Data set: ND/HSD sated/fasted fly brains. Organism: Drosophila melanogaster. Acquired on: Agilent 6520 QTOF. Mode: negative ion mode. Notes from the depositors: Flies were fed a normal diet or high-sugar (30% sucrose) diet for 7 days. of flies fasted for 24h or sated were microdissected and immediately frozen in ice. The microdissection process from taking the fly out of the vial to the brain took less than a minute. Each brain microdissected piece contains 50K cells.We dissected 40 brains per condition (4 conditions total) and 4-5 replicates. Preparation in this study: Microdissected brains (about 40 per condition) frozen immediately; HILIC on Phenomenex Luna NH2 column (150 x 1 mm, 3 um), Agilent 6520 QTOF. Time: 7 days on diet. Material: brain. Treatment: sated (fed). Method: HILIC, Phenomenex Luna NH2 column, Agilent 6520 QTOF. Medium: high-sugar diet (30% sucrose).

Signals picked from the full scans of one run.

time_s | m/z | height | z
1631 | 288.908 | 2.3e3 | -
1632 | 248.974 | 4.1e3 | -
1637 | 155.946 | 3.1e3 | -
1642 | 923.735 | 2.8e3 | 3
1645 | 255.234 | 2.8e3 | -
1646 | 695.464 | 2.1e3 | 1
1647 | 853.437 | 2.3e3 | 1
1648 | 697.481 | 2.8e3 | 1
1650 | 248.973 | 6.9e3 | -
1650 | 294.889 | 2.2e3 | -
1662 | 274.881 | 2.6e3 | -
1679 | 352.861 | 3.3e3 | -
1691 | 270.881 | 2.2e3 | -
1692 | 173.958 | 5.0e3 | -
1692 | 288.910 | 3.2e3 | -
1693 | 534.809 | 7.1e3 | 1
1693 | 456.832 | 6.8e3 | -
1693 | 337.899 | 6.7e3 | -
1693 | 473.846 | 4.8e3 | -
1694 | 208.935 | 6.7e3 | -
1694 | 475.842 | 6.6e3 | -
1694 | 286.912 | 5.9e3 | -
1694 | 476.840 | 5.6e3 | 1
1694 | 210.923 | 4.0e3 | -
1694 | 156.946 | 2.9e3 | -
1695 | 257.925 | 2.3e3 | -
1696 | 119.036 | 6.5e3 | 1
1698 | 312.906 | 2.7e3 | -
1789 | 723.480 | 2.3e3 | -
1797 | 119.036 | 8.6e3 | -
1797 | 248.973 | 3.4e3 | -
1798 | 174.956 | 3.1e3 | -
1799 | 310.902 | 2.6e3 | -
1800 | 210.925 | 3.2e3 | -
1819 | 210.927 | 2.6e3 | -
1821 | 705.988 | 2.5e3 | -
1821 | 352.857 | 2.2e3 | -
1823 | 119.036 | 9.6e3 | 1
1823 | 248.973 | 4.0e3 | -
1823 | 210.924 | 3.4e3 | -
1842 | 157.123 | 2.5e3 | -
1843 | 248.973 | 3.3e3 | -
1890 | 210.924 | 2.3e3 | -
1897 | 248.975 | 2.2e3 | -
1930 | 248.973 | 2.4e3 | -
1953 | 210.924 | 2.3e3 | -
1969 | 1040.038 | 3.2e4 | 1
1969 | 1001.919 | 1.5e4 | 1
1969 | 119.036 | 1.2e4 | 1
1969 | 1000.923 | 3.2e3 | -
1976 | 210.926 | 2.1e3 | -
1988 | 210.925 | 2.3e3 | -
2003 | 248.973 | 2.7e3 | -
2025 | 248.973 | 2.7e3 | -
2034 | 968.000 | 3.3e3 | -
2051 | 210.924 | 2.2e3 | -
2089 | 248.973 | 3.4e3 | -
2095 | 210.925 | 2.6e3 | -
2103 | 258.921 | 3.3e3 | -
